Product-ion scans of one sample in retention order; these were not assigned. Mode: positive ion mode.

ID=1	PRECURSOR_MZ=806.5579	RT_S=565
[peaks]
	806.5590 999
	804.5925 58
	804.5259 45
	804.0737 29
	803.6092 127
	803.5552 57
	803.0274 44
	802.6114 143
	802.5485 28
	786.3374 28
	784.2099 26
	783.8871 26
	783.3145 32
	783.1938 51
	764.8691 39
	764.5242 100
	764.2142 52
	479.3152 30
	471.3435 55
	430.9259 28
	375.2548 32
	371.2389 29
	362.9302 30
	337.1073 47
	226.9514 150
	158.9643 49
	90.9776 39
	87.0476 38

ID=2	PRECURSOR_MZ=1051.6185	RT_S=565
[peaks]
	1051.6200 999
	1049.7626 47
	1049.6193 139
	1048.2576 46
	1047.7180 49
	996.5378 35
	995.5415 57
	922.5150 31
	921.4751 92
	893.4958 37
	882.6347 34
	865.4111 40
	837.4929 22
	819.4496 23
	819.4028 28
	816.5583 21
	796.7475 21
	764.5228 26
	763.3627 21
	742.9119 23
	737.4286 21
	645.2316 23
	471.3364 29
	286.8098 24
	268.9610 33
	252.1285 28
	251.1226 49
	226.9483 30

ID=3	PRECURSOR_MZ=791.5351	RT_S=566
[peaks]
	791.5334 999
	789.5685 122
	789.0526 82
	788.5377 48
	787.5521 26
	787.5211 23
	787.0470 32
	769.5355 40
	769.0321 70
	768.5421 40
	765.8563 23
	765.5282 85
	765.2021 166
	764.8607 225
	764.5311 55
	758.0349 36
	757.0084 25
	740.0108 24
	659.4835 37
	602.3940 35
	556.8716 25
	351.2239 24
	264.1867 31
	243.9414 30
	226.9472 44
	177.1174 26
	101.0716 70
	81.0312 28

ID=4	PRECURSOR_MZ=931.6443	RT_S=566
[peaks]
	931.6462 999
	929.6706 78
	929.6132 33
	929.2556 17
	929.1653 56
	929.1141 17
	928.6592 19
	928.1127 17
	927.6660 27
	927.6094 17
	925.7734 17
	921.1501 19
	912.6338 16
	903.6239 64
	903.1246 81
	902.6265 188
	902.0941 17
	901.6106 66
	896.7818 17
	880.2705 16
	844.5674 34
	787.0419 16
	649.4847 16
	362.9219 16
	352.8035 16
	226.9498 33
	175.1313 19
	158.9626 26

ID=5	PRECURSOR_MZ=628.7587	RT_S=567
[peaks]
	628.7609 999
	627.0932 15
	626.4880 32
	625.4866 30
	621.4224 17
	619.4023 15
	610.4174 16
	610.0931 15
	609.7407 33
	609.4019 30
	604.8605 15
	383.2717 17
	343.2239 17
	317.2114 17
	306.2065 14
	305.8698 15
	267.1805 22
	248.1583 14
	226.9524 66
	215.1483 17
	215.1272 13
	175.1327 13
	158.9615 27
	117.0890 29
	81.0298 24

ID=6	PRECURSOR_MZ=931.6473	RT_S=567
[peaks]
	931.6458 999
	930.0851 14
	929.6675 110
	929.1609 45
	928.6624 28
	927.9783 14
	903.6216 22
	903.1299 49
	902.6229 84
	902.1096 64
	901.6236 25
	901.5863 33
	881.6129 14
	851.5684 13
	764.1926 22
	679.4480 14
	615.4121 13
	563.3749 19
	487.3100 14
	447.3080 17
	389.2487 25
	362.9256 16
	252.8703 14
	226.9509 47
	216.9204 27
	158.9638 19
	99.0841 27
	87.0424 16

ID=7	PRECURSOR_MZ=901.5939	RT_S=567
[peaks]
	901.5986 999
	899.9723 31
	899.7045 20
	899.6265 89
	899.2769 39
	899.1180 64
	898.9410 23
	898.6511 52
	897.6038 18
	891.6299 18
	880.0875 22
	879.5721 24
	879.0923 130
	878.6001 67
	872.5795 19
	849.5679 27
	842.2278 17
	841.9083 17
	764.5250 17
	679.4457 17
	661.4592 17
	621.4378 16
	505.3305 18
	371.2409 16
	255.1567 17
	226.9532 65
	117.0938 22
	87.0433 68

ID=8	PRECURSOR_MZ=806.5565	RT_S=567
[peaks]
	806.5557 999
	804.5800 83
	804.0679 70
	803.5798 99
	803.4976 39
	802.9137 37
	802.8618 33
	802.6133 103
	802.5629 43
	802.3260 35
	795.5551 51
	782.8478 65
	765.5021 36
	765.2376 33
	764.8669 32
	764.5276 40
	764.1962 113
	528.3759 32
	494.3768 31
	493.3751 74
	430.9188 38
	321.7139 38
	226.9485 185
	216.9187 32
	158.9628 47
	157.1271 37
	90.9779 36
	87.0440 31

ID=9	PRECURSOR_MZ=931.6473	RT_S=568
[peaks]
	931.6454 999
	929.6819 29
	929.4443 9
	929.1738 47
	929.1210 18
	928.6649 15
	928.5881 11
	928.5547 11
	928.1020 12
	911.6328 13
	903.1266 21
	902.6057 34
	902.1049 45
	901.6008 55
	901.3454 10
	878.5889 10
	849.6272 9
	795.5580 13
	793.5063 9
	737.5040 15
	680.4635 9
	621.4209 10
	589.4436 10
	505.3252 20
	445.2857 8
	226.9523 35
	198.1245 8
	175.1329 10

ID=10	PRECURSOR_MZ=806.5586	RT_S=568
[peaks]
	806.5576 999
	804.5773 142
	804.0875 50
	803.6822 48
	803.6171 162
	802.8941 42
	802.7705 35
	802.6091 189
	799.1940 34
	784.2050 49
	783.8719 86
	783.5309 44
	783.1895 83
	764.8631 52
	498.8923 70
	495.4115 43
	494.3906 378
	493.3891 818
	493.3298 61
	430.9104 77
	382.2616 56
	381.2566 102
	362.9347 67
	337.1028 274
	269.1354 37
	226.9521 225
	158.9639 106
	132.9868 37

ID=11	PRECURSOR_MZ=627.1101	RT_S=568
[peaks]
	625.4996 999
	625.4321 742
	624.6315 306
	624.4846 466
	621.4425 291
	496.3307 335
	447.2929 369
	389.2509 470
	273.1847 310
	267.1729 320
	247.8323 601
	226.9528 776
	186.1217 407
	158.9599 340
	117.0919 286
	87.0418 286
	83.0892 344
	80.9475 276

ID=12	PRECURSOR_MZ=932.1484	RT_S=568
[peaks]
	932.1465 999
	930.6328 131
	930.5547 12
	930.4648 8
	930.1860 35
	929.6769 57
	929.2155 11
	929.1653 37
	928.6631 13
	927.6415 10
	903.6137 11
	903.1135 17
	902.6123 31
	902.1008 61
	901.5969 46
	878.5871 7
	851.5679 9
	679.4651 11
	621.4237 13
	615.5797 7
	563.3540 7
	447.2940 8
	445.2764 8
	389.2643 11
	331.2095 10
	264.1838 7
	226.9497 12
	117.0909 11

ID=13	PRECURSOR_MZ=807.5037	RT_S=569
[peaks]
	805.5837 25
	805.5324 56
	804.5815 27
	804.5320 33
	803.6037 25
	803.5405 20
	784.2017 35
	783.8731 47
	783.5161 37
	783.1904 35
	782.8527 24
	495.3940 75
	494.3914 271
	494.3140 23
	493.3876 999
	493.2928 32
	382.2709 28
	381.2595 163
	338.1083 67
	337.1049 353
	269.1376 33
	226.9517 65
	150.1291 40

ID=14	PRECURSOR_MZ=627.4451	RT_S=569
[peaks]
	627.4469 867
	625.9359 286
	625.4975 999
	621.4386 286
	563.3726 370
	561.3734 282
	505.3228 405
	496.3218 374
	447.2960 493
	438.2922 489
	371.2371 317
	345.2415 383
	325.2177 383
	305.8750 537
	302.2113 295
	247.8339 330
	233.1781 339
	226.9536 858
	215.1459 396
	186.1213 290
	158.9615 453
	117.0890 581
	101.0962 286
	90.9765 308
	81.0324 304

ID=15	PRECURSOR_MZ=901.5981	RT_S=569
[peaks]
	901.5988 999
	900.0555 10
	899.9310 12
	899.6201 88
	899.3522 9
	899.2656 11
	899.1224 66
	898.6497 11
	897.6229 13
	880.9448 8
	880.6107 11
	880.1127 21
	879.6016 50
	879.0975 82
	878.5911 70
	878.4893 8
	856.1118 8
	855.6000 12
	850.0634 21
	849.5762 13
	842.6075 11
	842.2607 21
	823.0654 7
	764.5214 12
	679.4560 9
	226.9517 44
	158.9628 9
	87.0448 22

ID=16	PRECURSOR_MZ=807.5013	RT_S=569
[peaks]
	805.5748 36
	805.5214 39
	804.6462 34
	804.5773 21
	803.6180 47
	784.8779 23
	784.1870 33
	783.8778 52
	783.5313 111
	783.1942 49
	782.8461 27
	764.5326 41
	764.1963 30
	736.4371 27
	629.0914 23
	495.3915 100
	494.3914 303
	494.3516 26
	493.3879 999
	382.2598 23
	381.2615 112
	338.1064 51
	337.1033 337
	269.1350 26
	226.9483 33
	157.1245 27
	87.0426 27
	80.9473 22

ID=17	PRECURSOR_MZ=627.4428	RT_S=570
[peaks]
	625.4916 999
	625.3875 172
	622.4252 314
	621.4212 246
	563.3749 291
	561.3620 174
	505.3319 354
	503.3199 259
	447.2805 185
	438.2832 211
	420.8831 166
	389.2481 169
	371.2441 185
	305.8762 201
	271.1492 172
	267.1751 190
	248.1636 256
	226.9485 455
	215.1435 291
	158.9627 293
	117.0876 262
	90.9784 222
	81.0303 394

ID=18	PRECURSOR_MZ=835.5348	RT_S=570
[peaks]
	833.6138 112
	831.5984 110
	783.5309 102
	738.5030 78
	728.4897 80
	621.4213 78
	566.8823 97
	554.8701 78
	525.3506 96
	498.9143 89
	496.3292 102
	495.3162 102
	494.3961 308
	493.3857 999
	480.3288 96
	381.2589 124
	380.2480 93
	366.1342 185
	365.1322 823
	362.9180 158
	306.2094 112
	305.8724 147
	294.9404 121
	226.9489 439
	158.9580 152
	157.1004 93
	117.0896 168
	99.0862 120

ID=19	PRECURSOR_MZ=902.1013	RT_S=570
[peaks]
	902.1010 999
	900.2650 9
	900.1295 63
	899.9500 17
	899.7382 10
	899.6260 93
	899.5173 11
	899.2872 13
	899.1207 89
	880.9483 9
	880.6008 8
	880.1011 14
	879.5870 26
	879.0956 50
	878.5926 52
	873.0672 9
	856.5842 12
	856.0985 9
	850.0610 12
	849.5742 25
	842.5804 11
	842.2574 12
	841.5725 11
	498.8841 8
	430.9154 9
	226.9499 18
	158.9574 8
	87.0450 12

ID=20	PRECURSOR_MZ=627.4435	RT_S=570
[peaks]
	625.4994 999
	625.4074 297
	622.4329 221
	621.4139 596
	563.3748 264
	505.3295 306
	447.2904 377
	438.2909 259
	409.2647 306
	389.2493 316
	380.2569 207
	344.9008 224
	306.2071 264
	302.2101 212
	267.1572 224
	247.8278 584
	226.9490 389
	186.1228 252
	117.0890 271
	99.0786 316
	81.0300 250

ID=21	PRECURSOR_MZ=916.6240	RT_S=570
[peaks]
	916.6229 999
	914.6555 70
	914.5997 36
	914.1277 69
	913.6677 72
	913.6189 73
	912.6407 50
	894.6169 83
	894.1369 55
	893.6187 84
	892.5963 48
	795.5370 45
	793.5383 35
	789.9977 107
	737.4911 66
	679.4586 53
	677.9846 89
	621.4242 55
	565.9605 40
	563.3702 36
	505.3324 83
	476.3393 37
	454.9337 36
	448.2951 44
	244.1656 74
	175.1300 61
	117.0937 63
	115.0732 34

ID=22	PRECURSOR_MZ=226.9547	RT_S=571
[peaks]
	189.1160 25
	161.9684 54
	158.9632 300
	158.9241 23
	108.9857 47
	91.9763 26
	91.1195 23
	90.9766 999
	90.9502 35
	83.0872 71

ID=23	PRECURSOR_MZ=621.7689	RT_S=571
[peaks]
	620.0847 136
	619.7535 155
	619.5110 90
	619.4144 756
	619.3665 312
	619.0806 999
	618.7446 592
	618.4074 87
	563.3779 145
	496.3316 94
	468.3117 110
	467.8086 156
	447.2987 95
	438.2934 177
	409.2717 133
	389.2577 106
	380.2439 87
	331.2233 99
	313.2000 198
	302.2065 125
	247.8322 366
	244.1671 120
	228.8213 163
	215.1456 125
	117.0898 207
	101.0948 135
	99.0815 115
	81.0315 93

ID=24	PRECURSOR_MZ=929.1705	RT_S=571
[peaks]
	929.1685 999
	927.6658 150
	921.1540 109
	912.6370 83
	911.6270 137
	895.1055 97
	854.5975 79
	853.5923 172
	835.5777 86
	795.5362 172
	737.5054 219
	680.4783 136
	679.4622 270
	677.4502 158
	621.4163 181
	563.3813 168
	506.3483 86
	505.3304 160
	447.2868 154
	389.2543 161
	371.2439 130
	362.9246 95
	331.2163 79
	313.1958 114
	233.1736 109
	226.9522 105
	186.1208 93
	117.0917 147

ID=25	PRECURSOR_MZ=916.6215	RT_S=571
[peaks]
	916.6259 999
	914.6470 86
	914.1558 44
	913.6729 60
	911.6240 42
	895.1288 35
	894.6121 91
	894.1345 48
	893.6249 77
	893.1111 44
	853.5723 49
	851.5959 35
	789.9897 75
	737.4969 51
	679.4625 43
	677.9758 62
	576.4984 38
	565.9629 39
	563.3822 58
	505.3328 73
	429.2781 39
	273.1836 41
	264.1873 76
	226.9509 90
	117.0916 47
	115.0765 59
	101.0949 60
	87.0444 70

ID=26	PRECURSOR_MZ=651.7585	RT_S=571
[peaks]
	649.5158 35
	649.4729 54
	649.4164 50
	648.4452 92
	648.1086 44
	647.9286 29
	637.6885 48
	630.4405 97
	630.0944 137
	629.7726 298
	629.4298 542
	629.0959 816
	629.0392 50
	628.8686 26
	628.7606 999
	628.4321 118
	628.0913 68
	614.9597 27
	610.9323 28
	602.6652 25
	362.9230 25
	339.1069 64
	338.1057 263
	337.1040 999
	261.2181 41
	226.9473 52
	174.9383 24
	138.0606 24

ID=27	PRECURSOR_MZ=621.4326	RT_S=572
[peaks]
	619.7436 294
	619.4128 779
	619.3749 477
	619.0801 999
	618.7477 625
	618.4016 161
	554.3743 193
	525.3535 98
	505.3373 98
	496.3270 122
	467.3109 253
	447.2942 115
	438.2877 179
	409.2671 207
	389.2519 162
	380.7502 106
	380.2536 105
	325.2151 109
	305.8736 106
	267.1809 180
	248.1642 112
	247.8303 269
	244.1669 144
	228.8187 101
	215.1462 182
	117.0901 234
	99.0811 124
	81.0303 174

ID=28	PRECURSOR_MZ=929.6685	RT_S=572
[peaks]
	929.6655 999
	928.1639 178
	927.6909 165
	912.6470 139
	911.6298 157
	902.1105 199
	901.5980 171
	854.5870 209
	853.5873 241
	795.5455 436
	792.5920 139
	738.5275 191
	737.4974 315
	679.4594 372
	678.4532 123
	621.4225 448
	564.4001 134
	563.3759 341
	505.3385 191
	487.3293 136
	448.2972 129
	447.2937 268
	389.2495 257
	332.2310 123
	271.1545 133
	226.9540 257
	117.0903 188
	99.0815 152

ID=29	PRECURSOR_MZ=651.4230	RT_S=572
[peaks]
	651.4261 51
	649.4531 91
	648.9626 22
	648.4973 75
	648.4406 83
	648.1069 65
	647.7669 23
	647.4910 28
	637.4443 39
	636.9463 32
	630.1525 24
	630.1045 87
	629.7582 149
	629.4320 565
	629.3701 34
	629.0983 999
	628.7628 852
	628.4101 64
	628.3418 24
	575.3862 25
	505.3219 22
	484.9644 23
	339.1157 44
	338.1099 207
	337.1025 827
	336.1660 22
	226.9499 50
	101.0704 42

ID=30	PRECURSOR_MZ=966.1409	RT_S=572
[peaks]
	966.1341 45
	963.6965 68
	962.7455 41
	962.6771 28
	961.6782 35
	934.1759 37
	933.6467 67
	933.1526 375
	933.0361 37
	932.6527 456
	932.1510 991
	932.0513 26
	931.6487 999
	931.5052 37
	931.1251 127
	930.9407 25
	930.6379 56
	923.1389 26
	899.6211 42
	898.6774 25
	866.0101 27
	705.4656 23
	498.9099 22
	371.2417 22
	244.9659 26
	226.9506 96
	158.9618 23
	90.9762 22

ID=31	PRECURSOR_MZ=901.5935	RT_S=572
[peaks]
	901.6019 999
	899.7143 24
	899.6243 108
	899.2992 26
	899.1230 52
	898.9431 15
	898.6519 26
	894.6690 15
	880.5859 21
	880.0878 15
	879.5983 52
	879.1015 99
	879.0010 19
	878.5934 115
	873.0848 15
	856.1035 18
	850.0708 15
	849.5715 22
	842.2568 36
	841.9163 21
	841.5886 30
	737.5504 18
	588.5534 14
	559.5062 16
	365.1385 16
	226.9519 49
	216.9255 16
	87.0444 34

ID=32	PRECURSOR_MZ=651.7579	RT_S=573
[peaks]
	649.4464 126
	648.7695 53
	648.5616 26
	648.4891 48
	648.4383 113
	648.3625 48
	648.1092 42
	636.9367 71
	630.4418 32
	630.0843 48
	629.7631 343
	629.4305 700
	629.0931 999
	628.9490 28
	628.8467 34
	628.7633 667
	591.0295 34
	547.7037 30
	377.9748 30
	369.2327 35
	367.2178 28
	338.1035 212
	337.1036 759
	337.0324 30
	309.1984 26
	226.9537 47
	216.9250 40
	101.0731 31

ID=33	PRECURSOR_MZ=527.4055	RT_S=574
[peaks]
	527.4039 999
	525.3824 48
	525.3452 33
	525.2943 31
	524.3348 31
	511.7336 17
	510.6532 21
	484.3662 22
	389.8754 17
	388.8493 21
	335.2807 16
	320.8624 58
	260.9391 17
	252.8693 22
	233.1110 53
	227.9505 19
	226.9489 220
	216.1041 47
	215.1027 155
	195.0957 17
	164.1141 18
	163.1164 25
	158.9632 93
	144.9433 18
	134.1078 19
	120.9863 18
	90.9701 16
	90.0454 20

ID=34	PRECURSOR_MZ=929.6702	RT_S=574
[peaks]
	929.6702 999
	928.1543 100
	927.9580 63
	927.6471 89
	926.6724 91
	925.6351 64
	911.6256 83
	853.5811 70
	796.5477 100
	795.5360 195
	793.5834 101
	792.5909 294
	758.5376 78
	738.4996 95
	737.4963 148
	679.4562 217
	621.4160 163
	619.4005 68
	563.3734 166
	505.3344 116
	447.2902 121
	389.2488 114
	233.1730 89
	226.9514 78
	175.1383 72
	157.1200 70
	115.0736 76
	87.0425 80

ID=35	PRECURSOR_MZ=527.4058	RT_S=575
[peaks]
	527.4083 999
	525.8249 22
	525.4540 23
	525.3687 54
	525.1393 20
	524.8328 60
	524.4861 16
	524.4254 23
	524.3324 65
	508.4210 28
	459.2054 23
	458.3776 18
	391.0349 26
	298.3418 15
	292.9752 18
	244.1336 14
	243.1364 54
	227.1361 14
	226.9496 156
	216.1058 56
	215.1032 96
	193.1193 15
	190.9013 20
	186.8729 15
	158.9638 157
	151.1313 14
	128.9569 22
	90.9751 20

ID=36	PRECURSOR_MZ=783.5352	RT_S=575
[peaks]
	783.5402 999
	781.8784 87
	781.6309 45
	781.5501 97
	780.6271 28
	780.5805 35
	780.5153 36
	779.5686 32
	779.5228 52
	776.2112 29
	767.5336 34
	765.5363 29
	765.1999 28
	764.8616 41
	764.5212 83
	764.1815 92
	679.4673 46
	505.3317 27
	445.2384 33
	409.2682 30
	248.1395 27
	226.9549 45
	101.0699 30

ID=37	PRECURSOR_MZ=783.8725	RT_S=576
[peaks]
	783.8755 999
	782.2175 73
	782.1608 27
	782.0192 22
	781.8953 91
	781.5427 56
	780.5755 30
	764.8603 25
	764.5304 65
	764.2017 91
	738.5079 30
	629.4559 23
	629.0844 28
	621.4045 22
	501.2747 27
	458.2657 25
	438.2714 26
	364.2467 25
	337.1092 22
	233.1708 29
	201.0918 23
	117.0908 37
	87.0436 22

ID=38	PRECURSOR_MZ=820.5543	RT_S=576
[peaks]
	820.5530 999
	818.5652 87
	817.7045 79
	817.6160 102
	817.5709 99
	817.5255 30
	816.8906 32
	816.7078 33
	816.5480 63
	798.0670 103
	797.5476 44
	788.3365 29
	769.0374 37
	769.0204 27
	764.8629 42
	764.5332 44
	764.1983 29
	758.4994 47
	534.4423 29
	533.4311 47
	247.1751 29
	226.9500 88
	158.9620 32
	157.1261 46
	150.1265 31
	101.0963 29
	101.0688 77
	99.0798 44

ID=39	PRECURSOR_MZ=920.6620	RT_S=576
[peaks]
	918.9791 173
	918.6295 193
	918.1241 304
	917.6187 537
	917.1245 868
	916.6269 999
	854.5889 162
	795.5471 187
	789.9906 543
	737.5116 214
	679.4637 166
	677.9709 390
	565.9678 169
	563.3894 209
	505.3420 225
	447.2995 180
	331.2305 220
	317.9393 146
	302.2075 412
	273.1864 243
	244.1640 243
	186.1258 211
	158.9637 234
	157.1237 193
	117.0928 207
	101.0949 167
	99.0782 184
	87.0432 164

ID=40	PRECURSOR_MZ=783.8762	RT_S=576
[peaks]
	783.8744 999
	782.2185 26
	781.8762 91
	781.6288 23
	781.5409 59
	781.2063 51
	780.5839 19
	780.5119 30
	779.5355 13
	767.8705 15
	765.1982 23
	764.8605 47
	764.5240 63
	764.1864 51
	715.5507 21
	669.9665 22
	523.3376 15
	505.3392 17
	457.2674 16
	389.2638 19
	380.2568 16
	344.9001 16
	331.2229 14
	124.0832 13
	101.0723 28
	87.0458 14

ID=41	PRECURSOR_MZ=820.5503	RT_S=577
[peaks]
	820.5551 999
	818.6909 38
	818.5840 96
	818.2620 31
	818.0841 42
	818.0405 35
	817.7129 34
	817.6248 64
	816.8652 36
	816.6226 34
	816.5709 40
	798.5530 45
	798.0568 59
	797.5543 115
	786.0320 32
	785.5077 31
	769.0292 36
	768.5330 53
	764.5339 57
	764.1925 111
	447.9029 31
	378.8973 38
	352.9035 29
	288.9445 29
	243.9393 31
	226.9507 86
	184.8851 30
	115.0837 30

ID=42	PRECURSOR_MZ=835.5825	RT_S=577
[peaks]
	835.5771 999
	834.0757 54
	833.6021 69
	832.5815 79
	831.6174 67
	814.5504 60
	784.5574 73
	784.2142 59
	783.8646 89
	783.5424 134
	783.2032 66
	782.8629 63
	701.5123 56
	641.4352 55
	566.8936 86
	563.3677 58
	525.8523 67
	496.3238 82
	467.3076 102
	417.2376 78
	389.2553 83
	380.2430 54
	362.9223 82
	325.2171 60
	306.2037 62
	226.9492 145
	87.0433 72
	81.0289 53

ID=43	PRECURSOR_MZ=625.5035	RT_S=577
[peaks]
	625.4988 999
	623.4434 130
	622.4356 61
	621.4240 144
	563.3759 111
	561.3536 57
	506.3372 50
	505.3352 64
	467.3140 97
	447.2860 68
	389.2444 76
	325.2162 61
	317.1724 76
	315.1530 50
	286.8557 56
	267.1796 73
	255.1571 64
	247.8278 110
	226.9493 58
	186.1233 104
	175.1337 76
	81.0299 95

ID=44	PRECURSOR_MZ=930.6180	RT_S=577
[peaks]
	930.6205 999
	928.6473 130
	928.1510 75
	927.6678 17
	927.6003 24
	921.6545 15
	909.1051 19
	908.6303 48
	908.1191 94
	907.6136 83
	879.6085 20
	879.1070 22
	795.5492 18
	794.6081 16
	793.5956 67
	792.5972 74
	792.4842 17
	737.5026 23
	679.4636 31
	621.4243 29
	564.3810 15
	563.3757 22
	313.1965 18
	233.1727 16
	226.9501 47
	158.9621 15
	115.0812 16
	87.0435 48

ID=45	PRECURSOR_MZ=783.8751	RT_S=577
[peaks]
	783.8706 999
	782.2190 78
	781.8847 74
	781.6011 30
	781.5364 55
	780.5291 19
	776.8890 31
	765.1989 53
	764.8564 41
	764.5128 30
	764.1915 62
	763.5163 18
	762.5074 23
	719.4863 18
	645.4562 22
	554.3815 19
	503.2970 33
	497.3194 21
	331.2212 20
	256.2086 23
	233.1727 20
	175.1336 25
	157.1061 24
	81.0304 19

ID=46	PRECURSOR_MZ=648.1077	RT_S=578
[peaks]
	648.1061 999
	646.4345 171
	645.4572 217
	629.7601 61
	629.4268 133
	629.0952 341
	628.7608 409
	628.4061 60
	628.0770 36
	627.4564 30
	611.3973 44
	609.4260 28
	605.4523 53
	338.1027 83
	337.1052 522
	335.1870 30
	233.0685 42
	226.9549 32
	186.1206 36
	142.9410 30
	101.1008 28
	81.0314 26

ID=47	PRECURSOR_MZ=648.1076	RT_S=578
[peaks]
	648.1072 999
	646.4408 83
	646.3825 25
	646.1567 23
	645.4599 127
	645.3496 30
	644.5095 26
	629.7666 34
	629.4351 99
	629.0990 101
	628.7550 119
	628.4186 29
	628.0779 28
	620.9067 19
	612.4362 26
	583.3906 23
	546.3640 21
	380.2419 24
	361.2250 23
	338.1023 24
	337.1040 328
	297.1290 20
	273.1654 26
	233.0756 59
	184.8880 20
	157.1187 27

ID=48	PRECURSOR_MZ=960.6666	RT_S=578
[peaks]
	960.6688 999
	959.1636 38
	958.7200 29
	958.6404 81
	958.3468 30
	958.1339 38
	958.0041 36
	957.6597 64
	956.6829 42
	932.6662 54
	932.5945 28
	932.1440 229
	931.6371 271
	931.1232 159
	930.6173 155
	907.6276 44
	874.1062 30
	872.5812 28
	794.6024 32
	792.5998 159
	622.3330 30
	619.3959 27
	505.3368 29
	488.7742 38
	389.2498 38
	344.2224 42
	338.1151 27
	326.8881 29

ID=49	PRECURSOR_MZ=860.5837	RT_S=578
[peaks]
	860.5797 245
	859.0784 57
	858.6550 59
	858.5907 100
	858.5449 44
	857.6367 84
	857.6018 68
	856.6741 83
	856.6185 84
	856.2309 51
	842.2471 111
	841.9220 203
	841.5867 124
	841.5162 40
	814.6086 55
	814.5794 46
	795.6053 44
	794.6109 128
	794.5640 55
	793.6046 422
	792.5993 999
	792.4653 38
	556.8855 41
	352.9117 54
	226.9489 168
	216.9219 52
	158.9627 69
	101.0719 43

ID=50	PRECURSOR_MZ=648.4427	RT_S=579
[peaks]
	648.4426 999
	646.9313 18
	646.7971 15
	646.7291 13
	646.4489 45
	646.3697 13
	645.4446 74
	629.7817 16
	629.4310 55
	629.0931 84
	628.7573 95
	628.0752 13
	548.8407 12
	523.8116 12
	448.2921 12
	445.2783 15
	342.8637 15
	338.1038 19
	337.1038 241
	255.1492 13
	247.8305 17
	233.0738 12
	226.9549 14
	158.9632 14

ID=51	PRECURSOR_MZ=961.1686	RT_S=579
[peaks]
	961.1708 999
	959.6599 310
	959.5367 76
	959.2031 35
	958.6794 45
	958.3420 54
	958.1802 59
	957.6657 66
	957.1810 21
	932.6509 103
	932.1553 174
	931.6339 172
	931.1219 188
	930.6199 123
	908.1031 30
	907.6108 41
	794.5718 24
	793.5920 53
	792.5969 102
	563.3615 25
	448.9702 23
	337.1013 52
	313.1950 21
	274.1737 21
	226.9526 58
	158.9629 32
	150.1281 30
	90.9748 21

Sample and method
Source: Homo sapiens
Mass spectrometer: maXis
Material: feces
Dataset: Danone fermentation study
